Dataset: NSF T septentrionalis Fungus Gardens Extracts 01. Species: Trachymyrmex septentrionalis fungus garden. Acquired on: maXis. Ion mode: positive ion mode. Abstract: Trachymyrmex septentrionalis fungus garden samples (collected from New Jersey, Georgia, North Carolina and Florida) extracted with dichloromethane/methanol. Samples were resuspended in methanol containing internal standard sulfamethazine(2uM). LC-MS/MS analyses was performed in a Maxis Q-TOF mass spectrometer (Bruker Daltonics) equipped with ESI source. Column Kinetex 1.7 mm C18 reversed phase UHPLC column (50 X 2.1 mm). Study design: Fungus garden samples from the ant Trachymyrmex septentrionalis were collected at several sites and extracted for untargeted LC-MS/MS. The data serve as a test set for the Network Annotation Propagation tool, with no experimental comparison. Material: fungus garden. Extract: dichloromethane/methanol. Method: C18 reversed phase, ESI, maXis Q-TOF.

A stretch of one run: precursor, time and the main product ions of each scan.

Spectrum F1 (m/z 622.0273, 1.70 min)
622.0358 ... 100
540.0109 ... 21
340.8294 ... 10
315.0302 ... 10
399.1641 ... 9
342.9439 ... 9
540.9976 ... 8
545.9338 ... 8
238.9357 ... 8
427.0475 ... 7
528.9904 ... 7
413.9759 ... 7
432.0177 ... 7
475.9933 ... 7
554.6907 ... 7
216.9114 ... 7
218.9522 ... 7
382.8463 ... 7
425.9050 ... 6
477.9867 ... 6
487.9875 ... 6
488.2451 ... 6
591.0261 ... 6
277.0830 ... 6
446.0807 ... 6
442.9317 ... 5
414.9619 ... 5
390.9285 ... 5
458.8823 ... 3
346.3174 ... 3

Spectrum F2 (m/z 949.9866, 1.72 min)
922.0125 ... 100
945.0090 ... 37
946.0053 ... 35
465.0681 ... 17
890.4772 ... 17
676.4377 ... 17
677.9476 ... 16
791.7929 ... 16
790.3011 ... 15
674.6945 ... 15
661.7589 ... 15
827.8317 ... 15
923.0112 ... 14
761.8582 ... 14
922.9267 ... 14
895.0314 ... 13
442.4752 ... 12
668.8898 ... 12
649.6495 ... 12
716.6298 ... 12
507.4997 ... 11
844.9754 ... 11
752.8111 ... 11
716.7122 ... 11
606.0407 ... 10
923.8462 ... 10
424.4729 ... 10
489.4904 ... 10
871.0735 ... 10
684.7930 ... 10
878.2101 ... 10
655.7703 ... 9
702.8821 ... 9
747.0961 ... 9
800.7634 ... 8
693.8984 ... 8

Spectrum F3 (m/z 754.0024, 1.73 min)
711.9576 ... 100
712.9526 ... 20
713.9557 ... 19
591.9374 ... 10
515.8299 ... 8
525.0353 ... 7
714.9536 ... 7
652.1136 ... 7
579.9479 ... 7
627.2360 ... 7
412.9919 ... 7
483.0519 ... 6
350.1546 ... 6
664.8897 ... 6
379.1297 ... 5
338.9754 ... 5
576.8962 ... 5
607.1511 ... 5
514.0293 ... 4
537.2744 ... 4
535.8884 ... 4
557.9712 ... 4
630.1940 ... 4
522.9475 ... 4
533.8321 ... 4
366.9202 ... 4
607.0161 ... 3
487.9677 ... 3
715.9803 ... 3
544.0551 ... 3

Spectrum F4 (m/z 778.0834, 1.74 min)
693.9944 ... 100
549.4525 ... 14
210.9830 ... 14
712.9653 ... 12
548.4215 ... 12
462.6952 ... 11
627.1505 ... 11
443.0107 ... 11
736.1641 ... 11
705.0004 ... 10
669.9725 ... 10
414.9687 ... 10
484.8817 ... 10
594.8756 ... 10
645.9575 ... 9
736.1026 ... 9
665.9711 ... 9
669.0621 ... 8
695.0109 ... 8
187.0606 ... 7
606.6856 ... 7
647.4996 ... 7
441.3001 ... 7
413.2717 ... 7
667.1583 ... 6
561.9687 ... 6
722.2183 ... 5

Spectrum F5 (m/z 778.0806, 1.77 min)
693.9927 ... 100
694.9979 ... 22
330.0142 ... 18
652.9545 ... 16
463.9290 ... 15
444.8727 ... 15
470.8515 ... 14
550.0644 ... 14
530.7944 ... 14
579.1320 ... 13
605.2043 ... 13
571.9919 ... 13
549.9203 ... 12
482.0354 ... 12
745.1355 ... 12
515.0547 ... 11
695.0377 ... 11
541.9645 ... 11
569.7676 ... 11
640.9322 ... 10
443.0218 ... 9
464.0309 ... 9
586.7875 ... 9
241.1046 ... 8
550.8685 ... 7
620.9123 ... 7
454.9068 ... 6
636.8486 ... 6
679.0647 ... 5

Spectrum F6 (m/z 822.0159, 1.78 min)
822.0104 ... 100
455.8784 ... 15
712.9531 ... 15
489.8061 ... 14
481.9899 ... 13
443.9412 ... 12
245.9910 ... 12
406.8714 ... 12
648.0714 ... 12
597.1640 ... 10
476.9192 ... 10
690.0476 ... 9
770.1757 ... 7
661.0023 ... 7
679.8893 ... 6
693.9244 ... 6
693.9640 ... 6
607.9564 ... 5
296.0041 ... 4

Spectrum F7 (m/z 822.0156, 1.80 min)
822.0091 ... 100
693.9446 ... 25
628.9576 ... 17
359.2492 ... 16
609.1309 ... 16
695.0324 ... 15
457.9875 ... 14
817.9430 ... 14
666.7589 ... 12
527.1082 ... 11
613.0351 ... 11
435.7760 ... 10
556.2194 ... 10
449.9060 ... 10
497.0257 ... 10
650.9315 ... 9
565.9648 ... 8
581.9205 ... 8
597.0591 ... 8
550.0016 ... 8
661.0908 ... 8
651.7634 ... 7
280.2323 ... 7

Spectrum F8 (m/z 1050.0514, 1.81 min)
922.0048 ... 100
943.9955 ... 27
923.0072 ... 19
1047.9934 ... 18
921.6975 ... 15
756.7675 ... 14
922.3044 ... 11
1013.9506 ... 11
739.7926 ... 11
1006.9711 ... 11
1005.9528 ... 10
1014.2454 ... 10
692.1009 ... 9
924.0168 ... 9
956.8484 ... 9
738.0885 ... 9
839.0342 ... 9
908.9347 ... 9
1029.9310 ... 8
1037.0132 ... 8
442.4278 ... 8
550.8809 ... 8
747.6830 ... 8
825.9789 ... 8
1023.9956 ... 8
845.9263 ... 8
348.0031 ... 7
1005.9984 ... 7
958.0369 ... 6
1027.9164 ... 6
1031.9537 ... 6
857.3386 ... 6
995.9470 ... 6
1021.9113 ... 6
922.6015 ... 5
866.9349 ... 5

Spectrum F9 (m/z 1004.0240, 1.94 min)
943.9973 ... 100
944.9921 ... 14
422.9165 ... 7
770.9543 ... 7
922.0200 ... 7
881.9686 ... 7
676.9525 ... 6
700.7877 ... 6
670.8876 ... 6
461.8689 ... 5
345.0500 ... 5
762.1538 ... 5
547.5237 ... 5
598.8243 ... 5
667.0688 ... 5
923.0161 ... 5
677.9792 ... 4
424.4706 ... 4
780.1300 ... 4
478.5354 ... 4
866.6996 ... 4
629.0387 ... 4
666.5846 ... 4
490.0164 ... 4
550.9178 ... 4
949.9550 ... 3
774.8951 ... 3
808.7947 ... 3
950.0328 ... 3
977.9562 ... 3
735.9335 ... 3
725.7103 ... 3
823.9291 ... 3
756.1453 ... 3
789.9709 ... 3
718.8134 ... 2

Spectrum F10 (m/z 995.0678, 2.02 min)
922.0129 ... 100
923.0063 ... 28
319.0324 ... 22
806.6120 ... 16
922.6348 ... 15
719.8964 ... 13
798.7271 ... 12
512.9320 ... 11
707.1257 ... 11
698.9694 ... 10
618.7803 ... 10
872.0858 ... 9
496.7561 ... 9
808.5334 ... 9
915.0035 ... 9
943.9893 ... 9
363.0938 ... 9
944.0513 ... 8
802.5993 ... 8
736.6376 ... 8
681.8826 ... 7
924.0287 ... 6
708.8274 ... 6
904.7513 ... 6
929.6649 ... 6
788.9417 ... 5
822.6349 ... 5
959.6854 ... 5
964.7196 ... 5

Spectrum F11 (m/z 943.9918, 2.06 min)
943.9908 ... 100
902.0054 ... 6
481.4734 ... 5
480.4816 ... 4
434.1201 ... 4
772.0286 ... 4
424.4719 ... 3
433.9972 ... 3
729.3600 ... 3
824.7962 ... 3
395.4815 ... 3
671.8647 ... 3
789.0582 ... 3
377.1770 ... 3
710.8558 ... 3
450.9206 ... 3
585.8658 ... 3
440.8087 ... 3
647.9173 ... 3
645.0256 ... 3
679.9356 ... 3
437.1276 ... 2
546.9767 ... 2
605.0112 ... 2
379.9724 ... 2
796.6434 ... 2
924.6463 ... 2
516.7472 ... 2
808.0183 ... 2
433.4793 ... 1
922.0052 ... 1
613.1228 ... 1
789.9796 ... 1

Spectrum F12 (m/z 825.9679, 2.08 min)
825.9667 ... 100
693.9467 ... 11
822.0067 ... 9
246.9213 ... 6
822.0565 ... 5
518.8952 ... 5
590.8345 ... 5
784.0392 ... 4
195.1043 ... 4
535.9967 ... 4
533.9695 ... 4
713.9818 ... 4
635.9109 ... 4
532.8539 ... 3
570.8738 ... 3
613.0791 ... 3
789.9795 ... 3
358.9987 ... 3
557.6744 ... 3
779.1284 ... 3
322.2385 ... 3
509.6745 ... 3
536.0833 ... 3
469.9713 ... 3
697.0283 ... 3
518.0439 ... 3
315.1783 ... 2
635.9905 ... 2
524.0226 ... 2
462.9129 ... 2
619.1172 ... 2
823.0051 ... 2
715.2035 ... 2

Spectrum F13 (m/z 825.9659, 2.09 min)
825.9711 ... 100
822.0169 ... 11
601.9344 ... 11
234.1093 ... 7
823.0215 ... 6
373.9988 ... 6
489.1053 ... 6
590.8671 ... 6
664.3674 ... 5
570.0321 ... 5
783.8912 ... 5
568.9081 ... 5
547.1904 ... 5
786.9167 ... 5
821.7018 ... 5
511.1716 ... 4
433.0304 ... 4
450.9571 ... 4
718.8447 ... 4
629.0786 ... 4
644.7428 ... 4
653.6494 ... 4
672.7943 ... 3
446.9292 ... 3
464.9866 ... 3
683.8267 ... 3
372.9625 ... 3
451.1056 ... 3
507.9475 ... 3
459.4912 ... 2

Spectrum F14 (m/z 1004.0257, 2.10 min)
943.9959 ... 100
922.0182 ... 23
498.5022 ... 20
860.9656 ... 17
387.0005 ... 15
446.2332 ... 13
606.8984 ... 12
493.5200 ... 12
618.1348 ... 12
709.9534 ... 11
921.6282 ... 11
663.2978 ... 11
491.0426 ... 10
382.1030 ... 10
686.9561 ... 10
676.7128 ... 10
944.9809 ... 9
722.8280 ... 9
905.8540 ... 9
995.9385 ... 8
796.6585 ... 8
773.8529 ... 8
923.0045 ... 8
844.9883 ... 7
921.9575 ... 7
746.6876 ... 7
807.8206 ... 6
496.7906 ... 5
847.7734 ... 5
946.0098 ... 5
746.8881 ... 5

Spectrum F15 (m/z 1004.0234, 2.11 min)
943.9926 ... 100
945.0032 ... 21
519.5017 ... 11
477.4951 ... 10
769.3816 ... 9
922.0249 ... 8
665.8026 ... 8
766.9864 ... 8
411.3893 ... 8
720.7641 ... 7
681.3586 ... 7
777.0909 ... 7
610.8803 ... 6
429.9678 ... 6
777.7548 ... 6
830.3893 ... 6
673.7747 ... 6
635.8578 ... 6
652.8517 ... 6
569.0491 ... 5
709.1584 ... 5
508.0768 ... 5
396.1837 ... 5
794.9876 ... 5
831.7708 ... 5
800.8662 ... 5
816.8660 ... 5
490.8302 ... 4
698.6799 ... 4
867.7950 ... 4
547.7954 ... 4
872.0536 ... 4
921.9785 ... 4
685.4985 ... 3
650.9543 ... 3
807.6803 ... 3

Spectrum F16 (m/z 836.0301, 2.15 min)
807.9985 ... 100
836.0287 ... 41
808.9998 ... 13
309.1497 ... 12
640.4768 ... 10
337.0056 ... 9
675.9949 ... 9
699.9523 ... 9
596.7864 ... 8
359.0297 ... 8
373.0310 ... 8
777.1508 ... 8
567.1014 ... 7
612.1046 ... 7
639.9011 ... 7
812.1896 ... 7
721.1026 ... 6
574.0080 ... 6
402.9023 ... 5
532.7642 ... 5
726.7004 ... 5

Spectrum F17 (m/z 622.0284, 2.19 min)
622.0222 ... 100
539.9950 ... 17
449.4091 ... 13
478.0036 ... 13
335.0400 ... 13
354.0175 ... 12
478.0263 ... 12
475.9777 ... 11
317.0549 ... 11
557.0649 ... 10
558.0359 ... 10
510.9990 ... 9
442.9897 ... 9
457.9990 ... 9
571.1244 ... 8
509.2235 ... 8
374.9742 ... 8
303.0432 ... 8
415.9680 ... 7
456.9798 ... 7
531.3695 ... 7
455.9723 ... 7
566.0131 ... 6
406.8909 ... 5
510.8940 ... 5
389.0498 ... 5
502.8983 ... 4
408.0664 ... 3

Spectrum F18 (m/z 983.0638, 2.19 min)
922.0121 ... 100
923.0163 ... 24
924.0226 ... 17
314.3849 ... 12
594.9034 ... 10
944.0026 ... 10
476.4739 ... 9
779.9030 ... 9
740.0547 ... 9
631.6331 ... 9
309.0379 ... 9
658.9605 ... 8
778.0407 ... 8
922.5775 ... 8
768.6407 ... 8
564.8320 ... 7
580.0914 ... 7
789.0001 ... 7
756.7368 ... 6
807.9959 ... 6
658.1693 ... 6
722.2034 ... 6
820.8527 ... 6
733.9378 ... 6
852.8954 ... 5
650.7725 ... 5
818.7914 ... 5
694.0842 ... 4
921.5299 ... 4
959.9954 ... 4

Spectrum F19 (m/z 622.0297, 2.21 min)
622.0272 ... 100
540.0140 ... 39
439.8130 ... 18
433.8151 ... 17
359.9306 ... 17
554.8235 ... 14
542.0049 ... 13
475.9889 ... 12
285.0528 ... 12
284.8159 ... 12
415.9827 ... 12
540.9044 ... 11
197.0513 ... 11
514.0126 ... 11
354.9462 ... 10
304.8444 ... 10
288.0807 ... 10
471.0541 ... 9
349.2227 ... 9
306.3783 ... 8
477.9789 ... 8
488.9261 ... 8
296.9475 ... 8
488.7926 ... 8
543.0071 ... 8
584.1785 ... 7
360.9449 ... 7
431.1217 ... 6
436.8643 ... 6

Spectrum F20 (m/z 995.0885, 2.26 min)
922.0013 ... 100
923.0117 ... 63
696.9943 ... 21
808.8793 ... 18
492.7289 ... 18
774.2260 ... 16
578.8374 ... 16
736.9903 ... 16
809.3259 ... 15
543.0282 ... 13
439.0079 ... 13
629.9568 ... 13
676.9674 ... 12
667.9974 ... 12
876.6914 ... 12
481.9322 ... 12
596.6895 ... 12
592.8015 ... 10
924.0084 ... 10
400.8708 ... 10
922.1672 ... 10
413.0828 ... 10
518.9288 ... 10
852.0302 ... 10
455.9389 ... 9
263.1248 ... 9
810.5098 ... 9
215.0256 ... 9
748.8431 ... 9
748.2758 ... 8
872.7051 ... 8
947.9602 ... 8
783.2680 ... 8
739.9205 ... 7
881.9821 ... 7
922.9031 ... 6

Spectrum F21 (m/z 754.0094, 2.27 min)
711.9643 ... 100
713.9504 ... 49
712.9576 ... 17
444.9986 ... 10
537.9389 ... 9
711.8892 ... 9
709.6907 ... 9
372.9261 ... 8
415.7279 ... 8
378.9305 ... 8
579.9316 ... 8
547.4030 ... 8
254.9643 ... 7
473.1269 ... 7
548.5156 ... 7
536.9506 ... 7
507.9847 ... 7
378.8827 ... 7
575.1120 ... 7
581.9443 ... 7
654.1716 ... 7
370.9466 ... 7
430.8372 ... 7
563.9701 ... 7
690.8682 ... 7
579.0788 ... 7
611.0120 ... 6
474.0099 ... 6
556.8021 ... 6
628.1891 ... 6
413.1393 ... 6
542.9170 ... 6
454.8745 ... 6
504.8589 ... 5
712.0345 ... 5
550.9586 ... 4

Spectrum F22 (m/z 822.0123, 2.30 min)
688.8140 ... 100
693.9539 ... 91
511.0174 ... 89
567.8326 ... 88
519.8994 ... 80
195.0719 ... 77
489.9490 ... 76
227.1238 ... 75
642.1146 ... 75
648.8240 ... 74
473.2017 ... 73
323.0647 ... 70
265.1316 ... 64
620.9974 ... 64
554.0128 ... 62
560.7924 ... 62
581.9400 ... 58
673.9761 ... 58
786.2313 ... 48
628.9401 ... 46
341.0323 ... 44
570.4673 ... 43
612.9175 ... 43
620.9668 ... 42
609.9996 ... 40
555.4447 ... 38
592.8736 ... 35
601.9422 ... 35
242.9510 ... 34
355.9492 ... 29
586.7949 ... 29
767.0195 ... 26

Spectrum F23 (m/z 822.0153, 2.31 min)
822.0193 ... 100
689.3386 ... 15
781.8554 ... 14
307.0633 ... 14
693.9290 ... 13
549.8017 ... 13
358.0606 ... 12
685.0167 ... 11
686.9915 ... 11
465.9579 ... 10
447.0347 ... 9
575.1679 ... 9
648.9240 ... 9
483.8608 ... 9
810.9750 ... 8
496.8131 ... 8
577.9813 ... 8
618.8535 ... 8
454.0472 ... 8
783.9153 ... 7
470.9513 ... 7
593.1157 ... 7
412.1336 ... 7
567.0433 ... 7
467.7939 ... 7
597.0851 ... 6
651.8835 ... 6
636.4413 ... 6
690.0046 ... 6
496.1763 ... 5
763.8093 ... 5
419.0284 ... 5
636.5114 ... 5
620.9061 ... 5
706.7432 ... 4
768.2365 ... 4

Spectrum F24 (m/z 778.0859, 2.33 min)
693.9929 ... 100
571.0125 ... 19
652.9709 ... 17
703.1329 ... 15
415.0309 ... 15
366.7815 ... 14
694.9971 ... 14
295.0075 ... 13
478.8442 ... 13
741.9546 ... 12
606.3070 ... 12
624.8977 ... 12
739.8619 ... 12
741.0971 ... 11
196.8609 ... 11
358.0710 ... 10
468.1920 ... 10
553.8348 ... 10
589.0830 ... 10
531.2002 ... 9
359.1006 ... 9
593.9149 ... 8
539.1948 ... 8
343.1509 ... 8
637.9577 ... 7
579.0075 ... 6
733.9374 ... 5
574.6997 ... 5
566.8903 ... 4
607.4108 ... 4

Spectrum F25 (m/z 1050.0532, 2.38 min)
922.0060 ... 100
1005.9672 ... 48
301.0735 ... 35
943.9883 ... 20
977.9570 ... 19
1031.9376 ... 19
330.0753 ... 19
997.9134 ... 19
1047.9879 ... 17
811.2665 ... 17
882.0039 ... 16
981.6547 ... 16
339.0768 ... 16
825.6870 ... 15
877.9055 ... 15
959.9854 ... 15
789.9836 ... 14
211.0952 ... 14
892.9382 ... 14
695.0743 ... 13
655.0258 ... 13
1047.9196 ... 13
865.1085 ... 12
923.9891 ... 12
1007.9802 ... 12
449.5232 ... 11
733.9287 ... 11
561.0224 ... 11
832.8826 ... 11
706.8292 ... 10
575.0529 ... 10
821.6722 ... 10
996.3846 ... 9
659.0816 ... 9
882.1948 ... 9
858.0319 ... 9

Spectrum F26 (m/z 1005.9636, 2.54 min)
943.9940 ... 100
1005.9583 ... 75
922.0101 ... 15
944.9746 ... 13
624.4520 ... 13
767.0095 ... 13
671.4155 ... 12
698.4526 ... 12
767.8411 ... 10
979.0066 ... 10
338.1734 ... 10
498.8618 ... 10
724.5118 ... 9
371.0069 ... 9
428.1231 ... 9
799.5110 ... 9
747.9429 ... 9
483.0803 ... 9
503.5504 ... 9
531.0098 ... 9
640.0751 ... 8
692.8782 ... 8
633.0396 ... 8
483.1093 ... 8
898.9428 ... 8
906.1635 ... 8
643.0303 ... 8
645.1438 ... 8
676.5690 ... 8
687.8212 ... 8
736.8076 ... 8
323.0446 ... 7
481.0944 ... 7
685.8190 ... 7
685.0134 ... 7
814.8426 ... 7

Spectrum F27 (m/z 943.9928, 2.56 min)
943.9916 ... 100
902.0013 ... 22
489.3322 ... 12
677.9682 ... 11
673.3503 ... 10
489.4771 ... 10
301.0787 ... 10
594.8375 ... 10
778.1957 ... 9
424.9831 ... 9
714.1110 ... 9
545.9744 ... 8
498.4733 ... 8
649.4785 ... 8
621.1102 ... 7
424.4643 ... 7
674.9145 ... 7
340.1573 ... 7
596.1129 ... 7
889.7013 ... 6
448.9857 ... 6
544.0980 ... 6
507.4911 ... 6
726.1658 ... 6
435.1422 ... 5
789.9382 ... 5
710.4622 ... 5
634.8760 ... 5
616.1333 ... 5
572.7525 ... 5
839.0938 ... 5
544.9549 ... 4
738.0352 ... 4
923.1927 ... 4
779.8531 ... 4
648.8765 ... 4

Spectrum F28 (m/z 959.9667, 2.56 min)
957.9973 ... 100
435.4849 ... 19
328.2310 ... 16
795.7958 ... 16
465.0135 ... 13
676.6649 ... 13
609.8604 ... 13
442.0850 ... 12
531.1495 ... 12
778.9730 ... 12
847.0214 ... 12
547.0842 ... 12
769.0461 ... 12
832.7481 ... 12
526.8425 ... 11
778.8525 ... 11
724.9579 ... 11
855.1055 ... 11
844.8450 ... 11
307.1872 ... 10
628.2094 ... 10
750.8987 ... 10
801.3217 ... 10
556.9908 ... 10
677.9729 ... 10
681.2643 ... 10
629.7443 ... 10
885.1826 ... 9
437.0792 ... 9
782.1276 ... 9
806.6786 ... 8
826.9789 ... 8
810.8176 ... 8
586.2984 ... 7
386.8612 ... 7
772.3697 ... 7

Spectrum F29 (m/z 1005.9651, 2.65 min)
1005.9578 ... 100
943.9980 ... 29
729.3091 ... 20
431.0311 ... 17
495.0050 ... 17
449.4634 ... 15
380.1253 ... 15
700.5215 ... 14
732.0975 ... 13
837.3519 ... 13
683.8881 ... 13
761.3552 ... 12
839.1878 ... 12
410.1580 ... 12
843.2237 ... 12
450.9678 ... 11
510.1568 ... 11
963.7717 ... 11
945.0088 ... 11
420.1790 ... 11
655.0413 ... 10
769.9465 ... 10
317.0463 ... 10
527.0087 ... 10
766.9097 ... 10
302.0701 ... 9
732.8171 ... 9
638.5077 ... 9
774.9850 ... 9
944.9600 ... 9
755.9406 ... 9
910.0812 ... 9
581.2344 ... 8
660.9744 ... 8
324.0411 ... 8
351.0056 ... 8

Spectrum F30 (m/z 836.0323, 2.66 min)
808.0015 ... 100
836.0433 ... 80
301.0804 ... 19
810.0030 ... 16
488.5443 ... 15
448.9851 ... 14
279.0888 ... 14
239.1011 ... 14
265.0335 ... 13
531.8915 ... 13
618.4404 ... 12
241.1030 ... 11
669.0472 ... 11
353.0778 ... 11
498.9858 ... 11
552.9972 ... 11
676.8580 ... 11
586.8317 ... 10
472.6816 ... 10
639.2130 ... 10
730.9943 ... 10
788.7262 ... 10
632.3444 ... 9
425.0227 ... 9
808.9997 ... 9
542.9832 ... 9
625.5298 ... 9
815.9705 ... 8
323.0867 ... 8
496.7574 ... 8
653.0151 ... 8
721.0816 ... 8
315.1683 ... 8
386.0391 ... 8
738.9166 ... 8
667.9457 ... 7

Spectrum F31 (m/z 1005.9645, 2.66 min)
943.9938 ... 100
922.0134 ... 42
944.9958 ... 23
548.0278 ... 22
683.9299 ... 20
756.9219 ... 19
462.8216 ... 19
448.9358 ... 17
771.9034 ... 16
366.1606 ... 15
459.0467 ... 15
587.0660 ... 15
753.0669 ... 15
301.0659 ... 14
867.9778 ... 14
446.5323 ... 13
512.1117 ... 13
352.0527 ... 13
644.8947 ... 13
557.5602 ... 13
938.9919 ... 13
923.0131 ... 12
413.2674 ... 12
709.9699 ... 12
611.8690 ... 12
823.2845 ... 12
944.0875 ... 11
738.6638 ... 11
805.1479 ... 11
946.0122 ... 11
348.0932 ... 10
593.0516 ... 10
596.9038 ... 10
627.0198 ... 10
699.1914 ... 10
700.4681 ... 9

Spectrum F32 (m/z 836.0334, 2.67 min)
807.9940 ... 100
836.0294 ... 48
680.1414 ... 18
600.7242 ... 13
413.0439 ... 12
285.0695 ... 11
595.0148 ... 11
392.9382 ... 10
558.2320 ... 10
809.0161 ... 10
587.8779 ... 10
702.5680 ... 10
490.5564 ... 9
546.0405 ... 9
551.7963 ... 9
643.7814 ... 9
725.1819 ... 9
757.1378 ... 8
486.4174 ... 8
577.0854 ... 8
612.9438 ... 8
366.0123 ... 8
640.0558 ... 8
808.9708 ... 8
735.9483 ... 8
598.0532 ... 8
539.0344 ... 7
675.9886 ... 7
276.9689 ... 7
523.9627 ... 7
421.0341 ... 6
565.1083 ... 6
758.3903 ... 6
639.1133 ... 5
691.1837 ... 5
570.9911 ... 5

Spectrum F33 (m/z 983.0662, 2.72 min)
921.9958 ... 100
923.0246 ... 30
729.1202 ... 19
621.4608 ... 15
535.0007 ... 14
370.9983 ... 12
449.1159 ... 11
834.0657 ... 11
576.4150 ... 11
458.8958 ... 10
677.9615 ... 10
525.0204 ... 10
922.1327 ... 10
724.1237 ... 10
795.1948 ... 9
699.0489 ... 9
695.9498 ... 9
768.2862 ... 9
588.7472 ... 9
977.9675 ... 9
497.0639 ... 8
513.0718 ... 8
765.1133 ... 8
289.9833 ... 8
565.9420 ... 8
873.9756 ... 8
639.7361 ... 7
663.0147 ... 7
591.1695 ... 7
949.0950 ... 7
326.1498 ... 7
645.1012 ... 7
760.0746 ... 7
805.3958 ... 7
858.7655 ... 7
629.2444 ... 6

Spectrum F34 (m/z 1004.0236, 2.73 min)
943.9943 ... 100
944.9873 ... 35
947.9909 ... 25
480.5006 ... 22
600.9728 ... 22
711.0092 ... 22
195.0967 ... 21
634.9913 ... 21
583.2525 ... 21
628.1327 ... 21
408.1542 ... 19
927.1135 ... 19
430.0050 ... 19
631.5187 ... 19
781.0566 ... 18
695.9610 ... 18
700.9513 ... 18
733.7421 ... 17
892.3730 ... 17
549.1785 ... 17
760.0808 ... 17
579.0795 ... 17
656.0790 ... 17
712.9249 ... 17
681.4911 ... 16
922.0286 ... 16
454.1432 ... 16
643.5172 ... 15
618.8757 ... 15
634.3544 ... 15
463.1078 ... 14
542.5183 ... 14
795.9745 ... 14
882.7945 ... 14
809.3920 ... 14
831.7463 ... 13

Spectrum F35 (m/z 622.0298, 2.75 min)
622.0301 ... 100
455.9868 ... 15
536.1514 ... 12
259.0542 ... 11
325.0424 ... 10
513.2010 ... 9
604.2539 ... 9
296.9334 ... 8
384.1700 ... 8
543.0104 ... 8
571.1967 ... 8
260.0920 ... 7
317.0714 ... 7
366.1740 ... 7
462.0224 ... 7
412.8935 ... 6
339.0886 ... 6
361.9666 ... 6
416.9899 ... 6
540.0080 ... 6
410.9762 ... 5
556.1464 ... 5
441.0061 ... 5
513.0587 ... 5
560.0552 ... 5
414.0337 ... 5
359.2161 ... 5
472.9755 ... 5
378.9347 ... 5
406.9647 ... 3
358.0651 ... 3

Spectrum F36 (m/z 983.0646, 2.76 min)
922.0046 ... 100
923.0079 ... 33
943.9805 ... 17
511.5231 ... 13
366.9457 ... 12
572.0538 ... 12
465.5119 ... 11
383.2316 ... 11
300.0960 ... 10
491.0483 ... 10
796.4229 ... 9
725.4241 ... 9
495.1389 ... 8
593.1049 ... 8
724.8909 ... 8
299.0609 ... 8
640.6343 ... 8
449.5350 ... 7
300.0685 ... 7
568.7343 ... 7
656.9678 ... 7
787.1396 ... 7
679.1245 ... 6
838.8585 ... 6
807.4559 ... 6
906.0783 ... 6
498.1588 ... 6
545.2135 ... 6
647.7716 ... 6
751.7243 ... 6
699.0270 ... 6
922.1122 ... 6
353.1095 ... 5
922.1772 ... 5
516.1276 ... 5
704.4789 ... 5

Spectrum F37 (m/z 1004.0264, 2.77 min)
943.9925 ... 100
945.0002 ... 39
496.9012 ... 26
511.5652 ... 25
386.1027 ... 24
252.9920 ... 24
858.2217 ... 21
834.0587 ... 21
436.9949 ... 20
497.1202 ... 20
265.1395 ... 20
734.9844 ... 19
490.0816 ... 18
922.0041 ... 17
253.0185 ... 16
412.9402 ... 16
627.4432 ... 16
747.1030 ... 16
516.8605 ... 15
307.1037 ... 15
659.9019 ... 15
901.9887 ... 15
989.9924 ... 15
759.4927 ... 15
556.9287 ... 14
451.0091 ... 14
789.9980 ... 14
711.0594 ... 14
408.0841 ... 13
338.1220 ... 13
645.9877 ... 13
737.3174 ... 13
602.8702 ... 12
858.9572 ... 12
703.9260 ... 12
827.8519 ... 12

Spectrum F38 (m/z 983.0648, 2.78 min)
922.0081 ... 100
923.0497 ... 20
923.0195 ... 17
656.5502 ... 11
663.7068 ... 10
922.5030 ... 9
802.8762 ... 9
207.0990 ... 9
433.8715 ... 9
895.4175 ... 8
379.9549 ... 8
764.4547 ... 8
686.7988 ... 8
695.8830 ... 7
835.8699 ... 7
575.9082 ... 7
736.7603 ... 7
719.0762 ... 7
850.2498 ... 7
536.9821 ... 6
769.9087 ... 6
688.1475 ... 6
824.8508 ... 6
864.0069 ... 6
944.0836 ... 6
357.9277 ... 6
478.1443 ... 6
753.1083 ... 6
770.9937 ... 6
733.3932 ... 5
447.1755 ... 5
686.0756 ... 5
579.1686 ... 5
811.0187 ... 5
828.9479 ... 5
943.9794 ... 4

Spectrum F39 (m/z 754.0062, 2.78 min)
711.9538 ... 100
713.9465 ... 43
713.9838 ... 42
712.9568 ... 41
695.4458 ... 23
599.9355 ... 22
376.0669 ... 19
542.8609 ... 18
404.8481 ... 17
460.4735 ... 17
536.0089 ... 17
708.9863 ... 16
557.1761 ... 15
498.8424 ... 15
297.0993 ... 15
319.1507 ... 15
400.1595 ... 14
299.0660 ... 14
639.0009 ... 14
576.9542 ... 14
720.0582 ... 13
613.1641 ... 13
623.1443 ... 12
714.9400 ... 12
614.8387 ... 12
343.1283 ... 12
233.0550 ... 11
518.9210 ... 11
675.2205 ... 11
328.9717 ... 11
533.0194 ... 11
367.1287 ... 10
465.1412 ... 9
629.8937 ... 9
447.1315 ... 9
745.4496 ... 9

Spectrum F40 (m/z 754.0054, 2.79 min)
711.9633 ... 100
712.9649 ... 23
713.9623 ... 17
714.9399 ... 14
450.4725 ... 13
562.0491 ... 10
592.8030 ... 9
409.9824 ... 9
375.0213 ... 9
415.0263 ... 9
456.0641 ... 9
526.9330 ... 8
620.0572 ... 8
711.8835 ... 8
603.7225 ... 8
618.8127 ... 8
441.1067 ... 7
581.9323 ... 7
312.0470 ... 7
605.9308 ... 7
629.9800 ... 7
344.9347 ... 6
447.0354 ... 6
574.8778 ... 6
397.1108 ... 6
722.1108 ... 6
726.0413 ... 6
538.9448 ... 6
537.0245 ... 5
589.5220 ... 5
675.9660 ... 5
565.0292 ... 5
678.9017 ... 5
700.8472 ... 4
570.1581 ... 4
612.8195 ... 3
